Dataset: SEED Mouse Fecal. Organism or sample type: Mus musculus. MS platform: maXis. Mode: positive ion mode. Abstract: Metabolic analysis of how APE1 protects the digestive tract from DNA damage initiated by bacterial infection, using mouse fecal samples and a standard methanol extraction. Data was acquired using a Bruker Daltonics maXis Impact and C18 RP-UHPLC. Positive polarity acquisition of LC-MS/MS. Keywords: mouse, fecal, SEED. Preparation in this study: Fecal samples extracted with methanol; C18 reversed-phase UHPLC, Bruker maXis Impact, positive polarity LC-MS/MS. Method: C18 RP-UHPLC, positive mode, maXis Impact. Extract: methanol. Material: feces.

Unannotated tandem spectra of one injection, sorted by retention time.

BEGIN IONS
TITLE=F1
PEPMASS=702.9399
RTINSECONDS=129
644.015 17
476.204 7
475.205 23
435.264 22
434.260 100
291.156 13
260.093 8
259.096 24
240.064 15
234.144 33
217.118 22
216.122 22
201.123 11
199.107 44
181.096 20
173.129 14
139.076 53
130.086 7
END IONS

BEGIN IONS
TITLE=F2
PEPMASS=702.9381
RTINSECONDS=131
475.204 20
435.264 23
434.262 100
291.157 9
259.093 21
240.064 19
234.145 33
217.120 18
216.125 24
199.109 43
198.113 7
181.097 14
173.130 8
140.077 8
139.075 56
138.054 7
112.016 6
88.077 6
END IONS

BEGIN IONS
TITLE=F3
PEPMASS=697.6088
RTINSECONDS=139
475.205 22
419.271 25
418.267 100
291.156 12
259.093 20
240.064 22
234.145 36
217.119 25
216.125 19
200.112 6
200.056 8
199.108 51
185.130 6
181.097 13
147.112 8
140.077 6
139.075 46
129.103 6
END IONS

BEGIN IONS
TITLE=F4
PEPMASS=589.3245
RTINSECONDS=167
425.242 16
347.198 14
344.184 42
327.176 16
326.174 53
308.164 40
246.145 41
243.135 49
225.124 28
216.100 18
215.141 76
201.123 17
197.131 33
173.130 36
147.077 100
136.078 16
130.051 22
86.097 14
END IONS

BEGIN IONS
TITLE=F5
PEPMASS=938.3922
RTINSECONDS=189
936.522 100
936.434 12
917.347 12
745.193 15
530.222 12
502.711 20
476.214 17
475.206 70
291.159 16
259.095 31
240.066 35
229.118 12
217.121 45
216.124 48
204.088 35
199.110 65
198.114 18
139.077 73
END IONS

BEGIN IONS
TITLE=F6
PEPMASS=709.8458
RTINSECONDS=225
355.161 18
315.130 39
301.118 17
263.141 23
245.188 30
244.095 100
227.069 14
215.139 21
201.124 71
187.149 15
187.108 15
173.130 71
143.120 17
136.076 23
133.060 22
132.102 26
120.082 24
86.097 76
END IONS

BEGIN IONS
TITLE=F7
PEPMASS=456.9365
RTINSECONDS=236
326.245 6
246.190 5
245.188 25
233.166 6
229.157 5
227.176 17
214.164 7
213.161 74
199.182 30
186.170 14
185.166 100
183.151 4
132.102 4
130.086 5
120.082 19
110.072 11
86.097 61
72.082 6
END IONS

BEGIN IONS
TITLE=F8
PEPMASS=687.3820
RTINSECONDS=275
685.320 2
591.322 5
464.219 3
397.108 17
305.187 9
304.177 3
303.172 11
300.144 20
299.140 100
217.084 3
199.072 3
181.107 4
180.102 46
171.116 2
144.068 3
123.043 2
120.080 2
86.098 3
END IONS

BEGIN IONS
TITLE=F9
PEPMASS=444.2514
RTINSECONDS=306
444.250 15
429.234 6
355.263 3
279.170 9
253.190 4
252.179 9
251.176 51
235.144 4
208.155 4
207.150 22
140.107 19
139.095 9
138.092 100
124.076 10
122.098 3
122.060 21
120.081 3
94.065 4
END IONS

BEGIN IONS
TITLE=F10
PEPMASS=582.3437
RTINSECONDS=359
357.278 2
355.266 7
337.251 3
208.061 8
193.069 8
192.066 51
190.050 8
175.058 7
174.055 55
163.058 2
162.055 19
147.064 8
146.060 100
128.050 4
END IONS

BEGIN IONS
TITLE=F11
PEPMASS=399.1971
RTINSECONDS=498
267.119 7
255.117 7
237.107 7
223.097 7
209.077 13
207.095 10
197.077 15
195.100 9
177.090 26
163.110 7
163.072 11
138.062 8
137.059 100
123.116 7
123.079 9
123.042 29
109.100 9
109.066 7
END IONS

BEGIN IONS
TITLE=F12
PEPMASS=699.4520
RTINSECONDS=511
699.452 100
697.421 3
670.451 4
385.179 4
329.156 4
255.117 5
253.100 3
237.109 5
223.091 3
211.089 3
209.076 6
197.078 8
195.096 4
193.083 4
181.082 6
137.057 7
123.041 11
117.092 3
END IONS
